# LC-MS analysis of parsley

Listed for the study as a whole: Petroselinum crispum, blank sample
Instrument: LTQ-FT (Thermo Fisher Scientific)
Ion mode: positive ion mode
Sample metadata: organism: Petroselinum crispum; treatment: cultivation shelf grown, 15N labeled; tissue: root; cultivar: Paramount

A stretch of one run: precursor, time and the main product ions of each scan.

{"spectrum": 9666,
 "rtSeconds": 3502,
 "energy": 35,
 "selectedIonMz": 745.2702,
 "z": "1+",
 "mz": [728.3644, 598.3854, 597.5153, 616.2932, 599.4007, 729.4125, 398.2253, 580.3707, 397.2472, 570.3362, 275.2385, 380.1283, 615.4307, 379.1481],
 "int": [100, 96, 26, 23, 19, 17, 14, 13, 8, 8, 6, 6, 5, 5]}

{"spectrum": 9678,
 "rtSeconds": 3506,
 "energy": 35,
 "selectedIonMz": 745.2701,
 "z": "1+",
 "mz": [597.2438, 727.3967, 397.2312, 615.3597, 726.5927, 379.1068, 579.4750, 275.1526, 569.5128, 527.3335, 289.2518, 567.3203, 614.5643, 307.0728],
 "int": [100, 49, 17, 14, 13, 12, 11, 8, 7, 5, 5, 5, 4, 4]}

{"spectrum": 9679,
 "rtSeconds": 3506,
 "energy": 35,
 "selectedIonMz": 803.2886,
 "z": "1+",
 "mz": [785.3966, 655.4158, 784.3751, 654.4656, 673.4316, 579.3871, 709.3610, 672.5370, 637.4659, 381.2549, 727.3384],
 "int": [100, 80, 30, 26, 14, 10, 6, 5, 5, 5, 3]}

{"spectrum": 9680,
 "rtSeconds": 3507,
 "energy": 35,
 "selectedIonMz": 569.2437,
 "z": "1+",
 "mz": [551.3566, 421.2742, 475.3145, 550.4727, 507.3671, 403.2960, 371.3333, 273.1755, 241.2333, 438.2228, 420.2714, 399.1734, 261.2677, 533.3231],
 "int": [100, 43, 26, 23, 14, 11, 9, 8, 8, 6, 5, 5, 5, 4]}

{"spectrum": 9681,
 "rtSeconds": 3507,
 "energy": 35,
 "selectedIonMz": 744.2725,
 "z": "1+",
 "mz": [725.3268, 613.3669, 596.3530, 595.3001, 726.4294, 614.3342, 433.3230, 667.4070, 597.4008, 578.3746, 397.2740, 573.2047, 275.2734, 577.2844],
 "int": [100, 88, 84, 78, 54, 34, 33, 27, 21, 14, 13, 11, 11, 10]}

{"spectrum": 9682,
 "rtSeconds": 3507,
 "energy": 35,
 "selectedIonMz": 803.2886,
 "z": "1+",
 "mz": [785.3904, 655.4044, 673.3607, 579.2781, 709.3616, 786.4603, 656.3917, 381.2241, 727.3383],
 "int": [100, 78, 13, 10, 7, 6, 5, 4, 4]}

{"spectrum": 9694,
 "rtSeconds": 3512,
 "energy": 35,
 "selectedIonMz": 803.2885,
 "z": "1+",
 "mz": [785.3890, 655.3911, 784.4103, 654.4196, 673.4720, 579.3633, 709.4890, 672.4836, 381.2668, 767.5088, 637.4591, 551.4355],
 "int": [100, 99, 30, 23, 16, 12, 7, 5, 5, 3, 3, 3]}

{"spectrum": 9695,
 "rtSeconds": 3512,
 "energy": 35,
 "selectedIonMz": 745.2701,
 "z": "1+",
 "mz": [597.3342, 727.4566, 726.5373, 397.1970, 615.2603, 579.3702, 596.3452, 379.1771, 275.2598, 569.3873, 289.1298, 307.0638, 551.2131, 614.6199],
 "int": [100, 53, 23, 22, 18, 16, 14, 14, 11, 7, 7, 6, 5, 5]}

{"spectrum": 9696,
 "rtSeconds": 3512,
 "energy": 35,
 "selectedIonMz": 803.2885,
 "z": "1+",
 "mz": [785.3739, 655.4052, 673.3736, 579.3018, 786.4028, 709.3658, 656.4717, 381.1687, 727.2897, 511.2514],
 "int": [100, 88, 13, 9, 6, 6, 6, 5, 4, 4]}

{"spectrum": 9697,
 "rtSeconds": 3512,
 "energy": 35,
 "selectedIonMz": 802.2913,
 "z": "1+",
 "mz": [654.3697, 784.4689, 783.5258, 671.2926, 653.3505, 672.3541, 655.3681, 595.2318, 380.1841, 578.3753, 510.2277, 708.4493, 577.4890, 725.3951],
 "int": [100, 93, 43, 35, 33, 27, 26, 10, 8, 8, 8, 7, 6, 6]}

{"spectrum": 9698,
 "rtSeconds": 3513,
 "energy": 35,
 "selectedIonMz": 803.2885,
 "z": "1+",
 "mz": [786.4264, 656.4122, 655.5485, 787.5328, 674.4288, 657.4312, 580.3907, 710.3193, 728.3217, 675.4384],
 "int": [100, 72, 19, 12, 10, 10, 7, 6, 4, 3]}

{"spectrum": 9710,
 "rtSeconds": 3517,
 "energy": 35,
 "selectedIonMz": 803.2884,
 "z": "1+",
 "mz": [785.3906, 655.4290, 784.5194, 654.6442, 673.4077, 579.4326, 709.4538, 578.8142, 727.2634, 381.1467, 767.3694, 672.5308, 637.2562, 511.3726],
 "int": [100, 91, 34, 33, 14, 9, 9, 5, 5, 5, 4, 4, 3, 3]}

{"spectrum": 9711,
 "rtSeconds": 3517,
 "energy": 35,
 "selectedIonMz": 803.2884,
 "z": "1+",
 "mz": [785.3563, 655.3823, 673.3867, 786.4798, 656.3815, 579.3442, 709.3314, 727.2867, 381.2043, 767.3655, 674.4894],
 "int": [100, 89, 15, 11, 9, 8, 7, 5, 4, 4, 3]}

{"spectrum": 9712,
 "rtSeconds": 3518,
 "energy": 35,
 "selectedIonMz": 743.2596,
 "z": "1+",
 "mz": [725.3451, 724.5381, 595.3107, 613.4420],
 "int": [100, 22, 18, 6]}

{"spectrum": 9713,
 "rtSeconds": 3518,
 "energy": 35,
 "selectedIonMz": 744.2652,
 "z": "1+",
 "mz": [725.3395, 726.4145, 595.3220, 613.3369, 596.3151],
 "int": [100, 18, 16, 8, 6]}

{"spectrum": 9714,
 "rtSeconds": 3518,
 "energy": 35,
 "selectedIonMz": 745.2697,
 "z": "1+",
 "mz": [597.3089, 727.3896, 728.4039, 598.4138, 615.2798, 397.2539, 579.3874, 379.0992, 275.2888, 616.3737, 569.3580, 580.4263, 289.1499, 398.3044],
 "int": [100, 91, 42, 41, 24, 16, 13, 9, 8, 8, 7, 6, 5, 5]}

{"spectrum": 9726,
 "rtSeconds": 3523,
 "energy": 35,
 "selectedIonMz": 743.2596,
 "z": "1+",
 "mz": [725.4211, 724.5032, 595.3447, 613.3329, 594.7214],
 "int": [100, 18, 18, 10, 4]}

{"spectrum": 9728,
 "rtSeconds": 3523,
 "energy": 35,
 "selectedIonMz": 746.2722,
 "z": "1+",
 "mz": [727.3940, 597.2576, 728.3463, 598.3358, 615.2772, 616.4285, 397.2015, 379.1578, 579.3991, 580.2870, 275.3121, 569.4537, 527.4911, 307.2180],
 "int": [100, 72, 65, 41, 17, 13, 12, 11, 10, 7, 6, 5, 4, 4]}

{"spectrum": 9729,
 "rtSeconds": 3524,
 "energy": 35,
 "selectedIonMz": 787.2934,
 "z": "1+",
 "mz": [657.4006, 581.3268, 656.5200, 639.4133, 711.5534, 769.5456, 563.0969, 553.3751, 638.3744],
 "int": [100, 27, 26, 21, 15, 8, 5, 5, 3]}

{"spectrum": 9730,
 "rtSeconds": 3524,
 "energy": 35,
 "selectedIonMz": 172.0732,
 "mz": [130.9748, 154.0660, 144.0555, 89.0900],
 "int": [100, 27, 6, 4]}

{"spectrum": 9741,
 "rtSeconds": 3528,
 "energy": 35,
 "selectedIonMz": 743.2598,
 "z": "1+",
 "mz": [725.3793, 613.3632, 595.2851, 724.4411, 667.4573, 577.3017, 612.4045, 649.2691, 433.3363],
 "int": [100, 28, 27, 20, 10, 9, 4, 4, 3]}

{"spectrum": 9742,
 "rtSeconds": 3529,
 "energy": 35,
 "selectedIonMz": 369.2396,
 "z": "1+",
 "mz": [263.1245, 351.2372, 295.1875, 337.3268, 169.0992, 185.1923, 223.1219, 153.1397, 221.0038, 326.8737, 319.1529, 245.2032, 195.1768, 277.1038],
 "int": [100, 90, 80, 48, 26, 15, 7, 7, 6, 6, 6, 5, 4, 4]}

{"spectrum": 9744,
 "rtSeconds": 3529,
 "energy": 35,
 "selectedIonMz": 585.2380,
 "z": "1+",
 "mz": [437.2233, 567.1177, 455.2037, 509.2967, 454.1295, 277.1014, 275.1875, 508.3868, 309.0966, 351.3145],
 "int": [100, 44, 25, 14, 7, 6, 6, 4, 4, 3]}

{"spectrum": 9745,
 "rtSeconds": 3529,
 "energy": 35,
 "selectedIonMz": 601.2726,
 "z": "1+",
 "mz": [471.1763, 583.3674, 569.4058, 453.3119, 551.3981, 582.4810, 323.2823, 525.4764, 439.3629, 367.2067, 291.2495, 568.5296, 421.3592, 524.7140],
 "int": [100, 33, 30, 22, 18, 10, 10, 9, 9, 8, 6, 6, 5, 4]}

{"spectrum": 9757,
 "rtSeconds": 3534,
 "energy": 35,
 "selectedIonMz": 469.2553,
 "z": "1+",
 "mz": [451.3186, 319.1981, 291.2014, 367.1529, 301.2169],
 "int": [100, 26, 18, 9, 9]}

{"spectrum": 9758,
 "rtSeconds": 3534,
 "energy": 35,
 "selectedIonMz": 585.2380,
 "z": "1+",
 "mz": [437.2926, 455.2378, 567.4155, 509.4293, 436.3902, 309.2142, 277.1526, 454.4843, 351.0906, 566.4944],
 "int": [100, 19, 17, 12, 9, 6, 6, 5, 4, 4]}

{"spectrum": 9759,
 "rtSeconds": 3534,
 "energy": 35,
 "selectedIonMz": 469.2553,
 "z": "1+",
 "mz": [451.3351, 319.2468, 291.2636, 452.3696, 367.2025, 301.2802, 320.2611, 217.1871, 292.2866],
 "int": [100, 37, 26, 18, 14, 14, 5, 5, 3]}

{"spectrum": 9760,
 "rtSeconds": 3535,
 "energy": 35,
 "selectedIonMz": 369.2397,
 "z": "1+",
 "mz": [351.3018, 295.2077, 263.2480, 337.3137, 169.0054, 249.1526, 185.1541, 327.1842, 221.1028, 195.1522, 223.2545, 309.2709, 277.1868, 323.0966],
 "int": [100, 97, 94, 57, 24, 15, 14, 11, 7, 7, 6, 5, 5, 5]}

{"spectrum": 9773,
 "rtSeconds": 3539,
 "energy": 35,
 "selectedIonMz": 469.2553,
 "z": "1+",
 "mz": [451.3043, 319.2050, 291.2195, 301.2444, 367.2399, 217.1558],
 "int": [100, 29, 20, 10, 10, 3]}

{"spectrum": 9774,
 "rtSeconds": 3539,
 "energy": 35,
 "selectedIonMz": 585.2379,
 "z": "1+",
 "mz": [437.2748, 567.2791, 455.2651, 436.4046, 309.1815, 509.4019, 327.1135, 277.1711, 351.2171, 566.3491],
 "int": [100, 21, 18, 11, 10, 9, 8, 5, 5, 4]}

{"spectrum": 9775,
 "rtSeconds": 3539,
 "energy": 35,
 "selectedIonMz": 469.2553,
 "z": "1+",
 "mz": [451.3186, 319.2415, 291.2186, 452.3013, 367.1686, 301.2587, 217.1500, 320.2553, 292.3107, 329.1880],
 "int": [100, 35, 23, 19, 14, 12, 6, 6, 4, 3]}

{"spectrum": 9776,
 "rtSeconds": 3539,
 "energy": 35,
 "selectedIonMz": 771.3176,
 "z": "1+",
 "mz": [753.5211, 623.4654, 605.4067, 752.5810, 622.5729, 641.3311, 349.2766, 475.3660, 604.5826, 479.3047, 709.5860, 493.2749, 587.4088, 331.1831],
 "int": [100, 75, 70, 30, 19, 18, 17, 17, 17, 16, 13, 13, 10, 10]}

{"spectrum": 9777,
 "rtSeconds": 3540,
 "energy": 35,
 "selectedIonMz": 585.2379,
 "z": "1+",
 "mz": [437.2953, 455.1957, 438.3240, 567.2754, 509.3399, 309.0838, 327.1704, 277.0577, 351.2168, 456.3386, 568.2731],
 "int": [100, 27, 23, 19, 11, 9, 9, 9, 5, 5, 4]}

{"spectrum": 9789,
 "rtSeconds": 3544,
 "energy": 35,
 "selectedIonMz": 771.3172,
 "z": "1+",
 "mz": [753.4664, 605.4479, 623.3993, 752.6867, 349.2816, 479.3219, 475.4406, 641.3528, 709.5782, 622.5388, 604.5837, 331.2697, 493.4261, 587.3135],
 "int": [100, 75, 73, 22, 19, 18, 17, 14, 13, 13, 10, 9, 8, 8]}

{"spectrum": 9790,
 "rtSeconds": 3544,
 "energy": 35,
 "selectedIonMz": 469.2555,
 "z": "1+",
 "mz": [451.3041, 319.1995, 291.2236, 367.2529, 301.2195, 217.2050],
 "int": [100, 28, 20, 10, 9, 4]}

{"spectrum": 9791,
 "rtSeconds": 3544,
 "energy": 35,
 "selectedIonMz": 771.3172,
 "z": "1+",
 "mz": [753.4203, 623.3777, 605.4260, 754.4091, 349.1725, 641.2767, 479.3221, 475.3558, 624.4312, 606.3770, 331.1998, 709.4244, 493.3431, 279.2103],
 "int": [100, 76, 73, 26, 21, 21, 19, 16, 15, 13, 12, 11, 10, 8]}

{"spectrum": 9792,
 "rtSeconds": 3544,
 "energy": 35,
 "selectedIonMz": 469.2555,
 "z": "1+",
 "mz": [451.3570, 319.2360, 452.3645, 291.2332, 301.2124, 367.1566, 320.3083, 292.3050, 217.1783, 368.2047, 302.3145, 329.1356, 273.2620],
 "int": [100, 36, 32, 25, 17, 17, 10, 7, 6, 5, 5, 4, 3]}

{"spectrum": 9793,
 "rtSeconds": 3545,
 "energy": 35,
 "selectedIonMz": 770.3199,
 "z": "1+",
 "mz": [752.4333, 604.3366, 622.3883, 751.4784, 623.4470, 605.4641, 348.2152, 640.3115, 708.5611, 621.6944, 478.3859, 474.3490, 475.3911, 382.2484],
 "int": [100, 81, 72, 28, 21, 18, 17, 16, 15, 15, 15, 12, 9, 8]}

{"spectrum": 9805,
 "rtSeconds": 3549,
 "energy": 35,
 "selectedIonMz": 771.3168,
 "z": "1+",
 "mz": [753.3571, 605.4691, 623.3929, 349.2840, 475.3987, 641.4219, 479.4733, 493.3418, 709.5568, 735.4907, 331.2416, 279.0966, 457.3597, 622.6153],
 "int": [100, 66, 62, 15, 13, 13, 13, 9, 8, 8, 7, 6, 6, 5]}

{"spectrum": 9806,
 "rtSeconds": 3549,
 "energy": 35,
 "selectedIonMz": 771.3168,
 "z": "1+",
 "mz": [753.4600, 605.4262, 623.3524, 754.3934, 641.2650, 349.2747, 479.2741, 475.3079, 606.4825, 624.4165, 709.4865, 383.2161, 331.1945, 493.3705],
 "int": [100, 78, 77, 31, 21, 21, 19, 17, 15, 15, 13, 9, 9, 9]}

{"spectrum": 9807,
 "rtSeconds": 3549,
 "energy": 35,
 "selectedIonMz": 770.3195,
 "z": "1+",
 "mz": [752.4341, 604.4445, 622.4115, 751.6874, 605.4227, 478.3883, 348.1750, 640.2999, 623.5062, 708.4466, 603.8111, 474.2975, 621.6663, 475.3596],
 "int": [100, 76, 70, 39, 26, 25, 20, 17, 17, 15, 14, 14, 13, 12]}

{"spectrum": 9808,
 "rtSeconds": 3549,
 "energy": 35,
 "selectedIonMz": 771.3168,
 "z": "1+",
 "mz": [754.3998, 606.4356, 624.4144, 755.3906, 623.6326, 642.2954, 605.6416, 349.2411, 480.3213, 625.4320, 710.5134, 479.2798, 476.4289, 331.1229],
 "int": [100, 54, 49, 19, 19, 18, 16, 13, 11, 11, 10, 9, 9, 8]}

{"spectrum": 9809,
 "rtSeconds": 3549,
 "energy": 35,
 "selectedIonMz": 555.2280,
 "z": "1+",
 "mz": [537.3436, 407.2858, 389.2596, 391.3831, 536.4716, 461.4151, 303.3004, 259.1427, 261.2554, 235.1070, 374.3640, 181.0946, 277.1218, 373.3290],
 "int": [100, 36, 31, 19, 17, 14, 14, 13, 12, 11, 10, 8, 8, 7]}

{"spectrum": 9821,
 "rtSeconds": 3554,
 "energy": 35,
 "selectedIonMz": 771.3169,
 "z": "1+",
 "mz": [753.4190, 623.3385, 605.4187, 754.3772, 641.2932, 349.2131, 479.2545, 475.3402, 624.3610, 709.4932, 606.3923, 331.1439, 493.3434, 383.1809],
 "int": [100, 79, 71, 24, 23, 21, 21, 16, 13, 13, 12, 9, 9, 8]}

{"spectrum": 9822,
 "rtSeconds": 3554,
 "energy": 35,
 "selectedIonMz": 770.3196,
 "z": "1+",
 "mz": [752.4601, 604.4262, 622.4327, 605.4522, 478.3079, 751.6310, 348.1682, 623.5107, 640.4233, 330.1342, 708.4523, 492.3506, 475.4130, 621.5837],
 "int": [100, 77, 66, 23, 18, 18, 18, 17, 12, 11, 11, 9, 9, 8]}

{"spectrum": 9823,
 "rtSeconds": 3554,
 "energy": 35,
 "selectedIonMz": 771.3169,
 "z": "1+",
 "mz": [754.4144, 606.4133, 624.3861, 623.4424, 755.4859, 642.3837, 349.2413, 710.4162, 479.2178, 605.4246, 476.3423, 480.3190, 331.2225, 494.3581],
 "int": [100, 63, 60, 17, 16, 16, 14, 12, 11, 11, 10, 9, 8, 8]}

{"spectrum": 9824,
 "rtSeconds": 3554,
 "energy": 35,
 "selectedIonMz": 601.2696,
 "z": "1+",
 "mz": [583.4222, 453.3300, 582.4206, 471.3113, 551.4388, 421.4839, 507.3593, 452.5311, 565.4839, 420.8589, 349.3129, 277.2368, 403.2736, 273.2236],
 "int": [100, 74, 21, 14, 11, 11, 10, 9, 7, 7, 6, 5, 5, 5]}

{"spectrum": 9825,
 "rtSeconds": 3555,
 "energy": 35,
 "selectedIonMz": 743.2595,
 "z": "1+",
 "mz": [595.3447, 725.3466, 613.2786, 433.3325, 724.5875, 577.2202, 667.5225, 649.3842, 594.6100, 415.3011, 707.3035, 491.4124, 423.4287, 447.2545],
 "int": [100, 95, 62, 20, 17, 15, 14, 11, 9, 8, 7, 6, 5, 3]}

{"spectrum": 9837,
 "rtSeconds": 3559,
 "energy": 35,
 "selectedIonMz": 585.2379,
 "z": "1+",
 "mz": [437.3075, 309.2154, 327.0062, 567.3275, 455.3047, 509.3293, 277.1487, 541.3869, 291.2054, 566.5436, 179.0720, 454.6854, 308.3372, 351.1536],
 "int": [100, 32, 32, 31, 17, 15, 7, 7, 7, 7, 7, 6, 5, 4]}

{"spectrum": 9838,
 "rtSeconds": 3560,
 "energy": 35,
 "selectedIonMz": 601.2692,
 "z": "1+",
 "mz": [583.4128, 453.2971, 582.4537, 421.4012, 471.1796, 507.2299, 551.4575, 525.4052, 565.4789, 403.2576, 349.2648, 323.2553, 291.1089, 273.2885],
 "int": [100, 88, 20, 15, 15, 13, 12, 7, 7, 7, 6, 6, 4, 4]}

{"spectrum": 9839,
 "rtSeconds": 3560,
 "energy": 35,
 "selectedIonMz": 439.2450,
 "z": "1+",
 "mz": [421.2882, 293.2463, 275.2654, 303.2216, 393.2992, 321.2860, 209.0631, 391.2465, 237.1845, 263.1804, 273.2238],
 "int": [100, 85, 6, 6, 5, 4, 4, 3, 3, 3, 3]}

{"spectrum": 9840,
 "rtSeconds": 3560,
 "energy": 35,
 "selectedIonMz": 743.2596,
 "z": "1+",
 "mz": [595.2430, 725.3332, 613.3674, 433.3511, 724.4792, 667.3770, 649.4492, 491.2343, 577.4611, 415.3411, 423.4329, 447.3139, 707.5038, 612.4622],
 "int": [100, 89, 37, 20, 19, 18, 13, 9, 8, 8, 7, 7, 6, 4]}

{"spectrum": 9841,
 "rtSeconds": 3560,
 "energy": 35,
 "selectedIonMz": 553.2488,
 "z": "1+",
 "mz": [373.2426],
 "int": [100]}

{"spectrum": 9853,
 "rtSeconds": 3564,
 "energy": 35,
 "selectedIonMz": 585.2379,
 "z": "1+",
 "mz": [437.2947, 455.1063, 567.3973, 309.1974, 509.4415, 327.2621, 541.2873, 566.7569, 436.2733, 277.1930, 351.1874, 308.3099, 291.2216, 179.0374],
 "int": [100, 20, 18, 16, 14, 12, 9, 7, 6, 6, 5, 4, 4, 3]}

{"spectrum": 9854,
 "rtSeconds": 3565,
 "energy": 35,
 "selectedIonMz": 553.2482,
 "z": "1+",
 "mz": [373.2594],
 "int": [100]}

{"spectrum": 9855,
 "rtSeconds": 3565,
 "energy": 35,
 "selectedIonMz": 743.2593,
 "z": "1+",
 "mz": [595.3476, 725.3494, 613.2775, 433.2817, 667.4512, 724.4941, 649.4500, 594.5975, 577.2449, 415.3069, 491.3777, 423.3762, 447.2841, 707.6253],
 "int": [100, 95, 53, 19, 18, 15, 13, 11, 11, 9, 9, 8, 7, 5]}

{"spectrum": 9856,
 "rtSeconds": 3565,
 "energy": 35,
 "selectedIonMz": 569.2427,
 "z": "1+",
 "mz": [421.2288, 551.3198, 439.3901, 277.0653, 493.3651, 180.9479, 550.3373],
 "int": [100, 21, 13, 11, 7, 5, 3]}

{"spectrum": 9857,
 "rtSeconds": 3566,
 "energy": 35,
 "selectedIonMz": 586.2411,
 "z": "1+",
 "mz": [437.2776, 455.2500, 438.3009, 567.2853, 509.3884, 309.0894, 277.2149, 327.0938, 541.3847, 568.3937, 419.2759, 456.2637, 351.2596, 542.4863],
 "int": [100, 24, 21, 17, 12, 10, 10, 9, 8, 5, 4, 4, 3, 3]}

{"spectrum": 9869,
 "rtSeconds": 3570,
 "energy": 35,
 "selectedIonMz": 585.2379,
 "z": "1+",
 "mz": [437.2049, 567.3397, 455.2131, 309.0880, 509.4128, 541.4235, 327.1339, 566.5800, 277.2360, 351.2332, 419.3013, 291.1902],
 "int": [100, 22, 16, 13, 13, 12, 9, 4, 4, 4, 3, 3]}

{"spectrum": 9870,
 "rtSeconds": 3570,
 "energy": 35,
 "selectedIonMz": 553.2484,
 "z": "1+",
 "mz": [373.2717],
 "int": [100]}
